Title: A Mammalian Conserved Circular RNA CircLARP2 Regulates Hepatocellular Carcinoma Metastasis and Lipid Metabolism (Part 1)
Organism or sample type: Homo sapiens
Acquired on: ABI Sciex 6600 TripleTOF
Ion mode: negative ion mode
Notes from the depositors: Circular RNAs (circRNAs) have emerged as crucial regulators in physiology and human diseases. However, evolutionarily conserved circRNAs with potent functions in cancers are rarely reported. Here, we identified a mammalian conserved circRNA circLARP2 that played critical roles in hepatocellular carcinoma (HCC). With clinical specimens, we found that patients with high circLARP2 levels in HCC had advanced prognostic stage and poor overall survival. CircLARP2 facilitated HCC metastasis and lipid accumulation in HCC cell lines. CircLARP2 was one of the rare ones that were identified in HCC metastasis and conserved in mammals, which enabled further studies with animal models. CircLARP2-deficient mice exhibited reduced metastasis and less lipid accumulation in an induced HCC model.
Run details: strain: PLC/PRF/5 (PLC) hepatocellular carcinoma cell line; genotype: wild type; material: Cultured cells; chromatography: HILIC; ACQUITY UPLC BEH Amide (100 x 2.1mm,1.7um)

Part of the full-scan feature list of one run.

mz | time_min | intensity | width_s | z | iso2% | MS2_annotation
257.820 | 0.77 | 5.3e6 | 5 | - | - |
205.840 | 0.77 | 4.4e6 | 6 | - | - |
207.837 | 0.77 | 4.1e6 | 5 | - | - |
259.817 | 0.77 | 1.8e6 | 4 | - | - |
219.846 | 0.77 | 1.6e6 | 4 | - | - |
353.050 | 0.79 | 8.9e6 | 4 | 1 | - |
371.061 | 0.79 | 2.5e6 | 4 | - | - |
201.802 | 0.79 | 1.6e6 | 4 | - | - |
256.060 | 0.80 | 1.3e7 | 3 | - | - |
268.802 | 0.80 | 5.6e6 | 4 | - | - |
302.067 | 0.80 | 5.0e6 | 3 | - | - |
258.057 | 0.80 | 4.1e6 | 3 | - | - |
266.805 | 0.80 | 3.6e6 | 4 | - | - |
270.799 | 0.80 | 3.5e6 | 4 | - | - |
326.761 | 0.80 | 2.2e6 | 5 | - | - |
304.064 | 0.80 | 1.6e6 | 3 | - | - |
328.758 | 0.80 | 1.6e6 | 5 | - | - |
210.842 | 0.80 | 1.6e6 | 4 | - | - |
293.050 | 0.82 | 2.2e6 | 4 | - | - |
380.084 | 0.84 | 4.5e6 | 4 | - | - |
334.077 | 0.84 | 4.1e6 | 3 | - | - |
238.932 | 0.84 | 3.3e6 | 4 | - | - |
306.920 | 0.84 | 3.3e6 | 3 | - | - |
296.891 | 0.84 | 2.2e6 | 4 | - | - |
238.026 | 0.84 | 2.1e6 | 5 | - | - |
266.089 | 0.84 | 1.9e6 | 5 | - | - |
248.961 | 0.85 | 9.2e6 | 4 | 1 | - |
316.949 | 0.85 | 7.3e6 | 4 | 1 | - |
312.096 | 0.85 | 4.8e6 | 5 | 1 | - | C11H14N5O6-
248.055 | 0.85 | 4.3e6 | 5 | 1 | - |
203.083 | 0.85 | 4.1e6 | 6 | 1 | - | C11H12N2O2 [M-H]-
384.937 | 0.85 | 3.5e6 | 4 | 1 | - |
271.071 | 0.85 | 2.4e6 | 4 | - | - | C12H12N2NaO4-
452.925 | 0.85 | 2.2e6 | 3 | - | - |
374.908 | 0.85 | 1.9e6 | 4 | - | - |
520.912 | 0.85 | 1.4e6 | 4 | - | - |
332.923 | 0.87 | 2.7e6 | 5 | 1 | - |
264.935 | 0.87 | 2.4e6 | 5 | 1 | - |
400.911 | 0.87 | 1.9e6 | 5 | - | - |
468.898 | 0.87 | 1.6e6 | 5 | - | - |
266.084 | 0.89 | 1.6e6 | 4 | 1 | - |
429.082 | 0.90 | 1.4e7 | 6 | 1 | 3 |
236.079 | 1.05 | 1.4e6 | 6 | 1 | 8 |
265.149 | 1.10 | 3.7e6 | 7 | 1 | 4 |
293.177 | 1.12 | 1.7e6 | 6 | 1 | - | C17H25O4-
293.180 | 1.35 | 2.7e6 | 7 | 1 | 4 |
612.333 | 1.44 | 4.9e6 | 8 | 1 | - | LPC 22:6, C30H50NO7P [M+HCOO]-
538.317 | 1.48 | 4.8e6 | 9 | 1 | 6 |
478.296 | 1.48 | 1.7e6 | 9 | 1 | 5 | C23H45NO7P-
524.280 | 1.49 | 7.7e6 | 9 | 1 | 5 |
552.275 | 1.49 | 2.5e6 | 9 | 1 | 8 |
588.333 | 1.51 | 2.2e6 | 9 | 1 | 7 | LPC 20:4, C28H50NO7P [M+HCOO]-
597.307 | 1.53 | 1.4e6 | 10 | 1 | 7 | LPI 18:1, C27H51O12P [M-H]-
500.280 | 1.57 | 3.8e6 | 9 | 1 | 6 |
388.254 | 1.57 | 2.3e6 | 8 | 1 | 4 |
485.285 | 1.57 | 1.9e6 | 9 | 1 | 7 |
564.333 | 1.57 | 1.6e6 | 9 | 1 | 6 | LPC 18:2, C26H50NO7P [M+HCOO]-
614.349 | 1.57 | 1.6e6 | 9 | 1 | 10 | LPC 22:5, C30H52NO7P [M+HCOO]-
528.275 | 1.57 | 1.5e6 | 8 | 1 | 8 |
540.333 | 1.87 | 1.5e7 | 8 | 1 | 6 |
480.311 | 1.87 | 4.8e6 | 8 | 1 | 5 |
608.320 | 1.89 | 1.3e6 | 9 | 1 | 6 |
634.336 | 1.96 | 1.9e6 | 11 | 1 | 8 |
566.348 | 1.98 | 2.3e7 | 10 | 1 | 6 | LPC 18:1, C26H52NO7P [M+HCOO]-
506.327 | 1.98 | 6.6e6 | 10 | 1 | 5 |
452.280 | 1.98 | 3.5e6 | 9 | 1 | 3 |
599.322 | 2.01 | 1.9e6 | 9 | 1 | 7 | LPI 18:0, C27H53O12P [M-H]-
506.291 | 2.05 | 1.7e6 | 9 | 1 | 5 |
478.296 | 2.07 | 7.1e6 | 11 | 1 | 4 |
524.338 | 2.10 | 1.9e6 | 10 | 1 | - | C25H51NO8P-
407.258 | 2.10 | 1.8e6 | 14 | 1 | 3 | C20H40O6P-
436.285 | 2.25 | 7.9e6 | 7 | 1 | 4 | C21H43NO6P-
462.301 | 2.35 | 2.1e6 | 10 | 1 | 4 | C23H45NO6P-
385.255 | 2.61 | 2.4e6 | 11 | 1 | 4 | C20H37N2O3S-
568.364 | 2.69 | 4.0e6 | 10 | 1 | 6 |
480.312 | 2.89 | 4.5e6 | 11 | 1 | 5 |
326.271 | 2.92 | 4.4e6 | 7 | 1 | 2 |
242.944 | 2.92 | 4.2e6 | 12 | - | - |
304.915 | 2.92 | 3.1e6 | 13 | 1 | 2 |
206.973 | 2.92 | 3.0e6 | 11 | 1 | - |
310.932 | 2.92 | 2.8e6 | 13 | - | - |
378.920 | 2.92 | 2.2e6 | 13 | 1 | 3 |
235.927 | 2.92 | 1.9e6 | 11 | 1 | - |
248.961 | 2.92 | 1.8e6 | 13 | 1 | - |
375.277 | 2.99 | 4.9e6 | 6 | 1 | 3 |
253.218 | 2.99 | 1.4e6 | 6 | 1 | - |
365.248 | 3.01 | 1.4e6 | 7 | 1 | 32 |
464.317 | 3.32 | 2.6e6 | 11 | 1 | 4 | C23H47NO6P-
465.306 | 3.78 | 5.8e6 | 11 | 1 | 3 |
492.348 | 5.00 | 1.9e6 | 12 | 1 | 4 |
593.408 | 6.07 | 1.8e6 | 11 | 1 | 8 |
206.973 | 6.19 | 2.4e6 | 11 | 1 | - |
865.506 | 6.21 | 4.6e6 | 13 | 1 | 18 |
382.334 | 6.21 | 2.2e6 | 8 | 1 | - |
235.927 | 6.21 | 1.8e6 | 12 | 1 | - |
316.949 | 6.23 | 1.5e6 | 19 | - | - |
242.944 | 6.25 | 3.4e6 | 15 | - | - |
248.961 | 6.25 | 1.9e6 | 17 | 1 | - |
283.265 | 6.28 | 2.6e6 | 8 | 1 | - |
351.253 | 6.28 | 1.9e6 | 6 | 1 | - | C19H36NaO4-
413.223 | 6.28 | 1.4e6 | 8 | 1 | - |
915.603 | 6.61 | 1.3e6 | 7 | 1 | 22 |
820.574 | 7.14 | 1.4e6 | 9 | 1 | 15 |
1370.785 | 7.33 | 2.0e6 | 7 | 1 | 32 |
855.506 | 7.35 | 1.8e6 | 8 | 1 | 13 |
881.522 | 7.49 | 3.8e6 | 11 | 1 | 16 |
761.548 | 7.60 | 2.9e6 | 8 | 1 | 11 | C39H77N2O7P [M+HCOO]-
1040.641 | 7.60 | 1.8e6 | 7 | 1 | 18 | C51H94NO20-
1354.789 | 7.62 | 1.9e7 | 7 | 1 | 37 |
1422.777 | 7.62 | 3.0e6 | 9 | 1 | 40 |
819.521 | 7.64 | 1.3e7 | 17 | 1 | 15 |
409.312 | 7.69 | 4.4e6 | 6 | 1 | 5 |
869.522 | 7.71 | 1.5e6 | 8 | 1 | 13 | PI 37:5, C46H79O13P [M-H]-
1143.651 | 7.73 | 2.8e6 | 7 | 1 | 27 |
746.507 | 7.73 | 1.8e6 | 19 | 1 | - |
1151.710 | 7.74 | 8.4e6 | 8 | 1 | 26 |
787.525 | 7.80 | 6.7e6 | 8 | 1 | 13 |
1394.075 | 7.80 | 1.7e6 | 6 | 1 | 42 |
719.537 | 7.82 | 6.4e7 | 8 | 1 | 11 | SM 32:1;O2, C37H75N2O6P [M+HCOO]-
659.516 | 7.82 | 1.4e7 | 8 | 1 | 10 |
855.512 | 7.82 | 2.2e6 | 9 | 1 | - |
1066.656 | 7.82 | 2.0e6 | 7 | 1 | 23 | C53H96NO20-
822.532 | 7.85 | 8.5e6 | 8 | 1 | 16 | PC 36:6, C44H76NO8P [M+HCOO]-
881.522 | 7.87 | 4.2e6 | 8 | 1 | - | PI 38:6, C47H79O13P [M-H]-
745.506 | 7.87 | 3.3e6 | 20 | - | - |
878.588 | 7.90 | 1.7e6 | 6 | 1 | 16 | C45H84NO15-
722.500 | 7.92 | 3.6e7 | 7 | 1 | 10 | PC 28:0, C36H72NO8P [M+HCOO]-
662.479 | 7.92 | 4.4e6 | 7 | 1 | 10 | C35H69NO8P-
790.488 | 7.92 | 3.6e6 | 7 | 1 | 12 |
940.571 | 7.96 | 2.1e6 | 8 | 1 | 20 |
907.538 | 7.99 | 4.6e6 | 8 | 1 | 17 |
848.548 | 8.01 | 1.1e7 | 9 | 1 | 15 | PC 38:7, C46H78NO8P [M+HCOO]-
813.540 | 8.01 | 6.1e6 | 8 | 1 | 13 |
745.553 | 8.03 | 7.3e7 | 8 | 1 | 12 | SM 34:2;O2, C39H77N2O6P [M+HCOO]-
685.531 | 8.03 | 1.3e7 | 8 | 1 | 12 |
1446.107 | 8.03 | 1.8e6 | 6 | 1 | 40 |
806.502 | 8.06 | 3.4e6 | 9 | - | - | PS 38:6, C44H74NO10P [M-H]-
807.505 | 8.07 | 4.3e6 | 9 | 1 | 10 |
1449.068 | 8.07 | 1.4e6 | 6 | 1 | 55 |
748.516 | 8.11 | 7.4e7 | 9 | 1 | 11 |
688.495 | 8.11 | 8.2e6 | 8 | 1 | 10 |
816.504 | 8.11 | 4.6e6 | 9 | 1 | 12 |
1452.030 | 8.11 | 1.5e6 | 6 | 1 | 36 |
904.603 | 8.11 | 1.4e6 | 7 | 1 | 21 | C47H86NO15-
832.517 | 8.16 | 4.4e6 | 9 | - | - |
857.521 | 8.18 | 4.8e7 | 7 | 1 | 14 |
833.521 | 8.18 | 1.6e7 | 8 | 1 | 13 |
925.509 | 8.18 | 3.2e6 | 6 | 1 | 14 |
771.521 | 8.18 | 1.8e6 | 23 | - | - |
734.479 | 8.18 | 1.5e6 | 7 | 1 | 13 | PE 36:6, C41H70NO8P [M-H]-
798.532 | 8.20 | 6.8e6 | 8 | 1 | 14 | PC 34:4, C42H76NO8P [M+HCOO]-
772.520 | 8.25 | 1.7e6 | 17 | 1 | - |
774.532 | 8.26 | 5.4e7 | 16 | 1 | 13 | PC 32:2, C40H76NO8P [M+HCOO]-
714.511 | 8.28 | 5.1e6 | 16 | 1 | 11 | C39H74NO8P [M-H]-
1613.070 | 8.28 | 1.3e6 | 9 | 1 | 63 |
883.537 | 8.30 | 9.3e7 | 8 | 1 | 16 |
732.485 | 8.30 | 5.1e6 | 16 | 1 | - | PS 32:1, C38H72NO10P [M-H]-
951.525 | 8.30 | 4.1e6 | 10 | 1 | 16 | C48H81NaO15P-
721.553 | 8.32 | 3.1e6 | 7 | 1 | 11 | SM 32:0;O2, C37H77N2O6P [M+HCOO]-
760.494 | 8.35 | 1.0e7 | 7 | 1 | 16 |
824.548 | 8.35 | 7.8e6 | 10 | 1 | 15 | PC 36:5, C44H78NO8P [M+HCOO]-
716.537 | 8.35 | 1.9e6 | 7 | 1 | 15 |
909.553 | 8.35 | 1.6e6 | 9 | 1 | 18 | PI 40:6, C49H83O13P [M-H]-
782.500 | 8.39 | 1.6e6 | 9 | 1 | - | PS 36:4, C42H74NO10P [M-H]-
842.520 | 8.40 | 3.2e6 | 17 | 1 | 15 |
758.501 | 8.42 | 2.5e6 | 22 | 1 | - | PS 34:2, C40H74NO10P [M-H]-
660.464 | 8.44 | 2.3e6 | 7 | 1 | 8 |
808.516 | 8.46 | 1.9e6 | 11 | 1 | 17 |
845.522 | 8.47 | 1.8e6 | 7 | 1 | 24 | PI 35:3, C44H79O13P [M-H]-
836.548 | 8.49 | 3.1e6 | 8 | 1 | 15 | PC 37:6, C45H78NO8P [M+HCOO]-
733.553 | 8.51 | 5.1e7 | 8 | 1 | 11 |
673.531 | 8.51 | 9.7e6 | 8 | 1 | 11 |
745.505 | 8.51 | 1.9e6 | 10 | 1 | - | PG 34:2, C40H75O10P [M-H]-
742.551 | 8.54 | 2.0e6 | 7 | 1 | 15 | C41H76NO10-
800.548 | 8.56 | 1.9e7 | 23 | 1 | 19 | PC 34:3, C42H78NO8P [M+HCOO]-
740.526 | 8.56 | 1.6e6 | 23 | 1 | - | C41H76NO8P [M-H]-
868.536 | 8.56 | 1.4e6 | 22 | 1 | - |
736.518 | 8.59 | 1.2e7 | 7 | 1 | 11 | PC 29:0, C37H74NO8P [M+HCOO]-
786.510 | 8.59 | 4.5e6 | 8 | 1 | 14 |
871.537 | 8.59 | 3.6e6 | 9 | 1 | 16 | PI 37:4, C46H81O13P [M-H]-
676.495 | 8.59 | 1.3e6 | 7 | 1 | 13 | C36H71NO8P-
686.479 | 8.61 | 9.0e6 | 9 | 1 | 13 |
1271.752 | 8.61 | 6.1e6 | 8 | 1 | 33 | C61H111N2O25-
424.381 | 8.61 | 1.7e6 | 7 | 1 | - |
824.548 | 8.63 | 2.4e7 | 7 | 1 | 16 | PC 36:5, C44H78NO8P [M+HCOO]-
892.535 | 8.63 | 1.6e6 | 7 | 1 | 18 |
862.564 | 8.65 | 2.2e6 | 9 | 1 | 17 |
859.537 | 8.68 | 1.0e7 | 9 | 1 | 16 |
736.493 | 8.68 | 7.2e6 | 6 | 1 | 13 |
1084.667 | 8.68 | 2.3e6 | 6 | 1 | 22 | C53H98NO21-
1225.746 | 8.68 | 1.7e6 | 11 | 1 | 31 |
708.521 | 8.71 | 2.6e6 | 8 | 1 | 11 | C37H75NO9P-
850.563 | 8.73 | 9.5e6 | 10 | 1 | 26 | PC 38:6, C46H80NO8P [M+HCOO]-
762.532 | 8.75 | 3.4e7 | 9 | 1 | 11 |
702.511 | 8.75 | 3.5e6 | 9 | 1 | 9 | C38H73NO8P-
718.484 | 8.75 | 1.5e6 | 7 | 1 | 19 | C41H69NO7P-
763.565 | 8.77 | 7.3e6 | 7 | 1 | 13 |
830.520 | 8.77 | 1.9e6 | 9 | 1 | - |
909.554 | 8.78 | 1.6e6 | 8 | 1 | 16 | PI 40:6, C49H83O13P [M-H]-
703.543 | 8.78 | 1.6e6 | 8 | 1 | 9 |
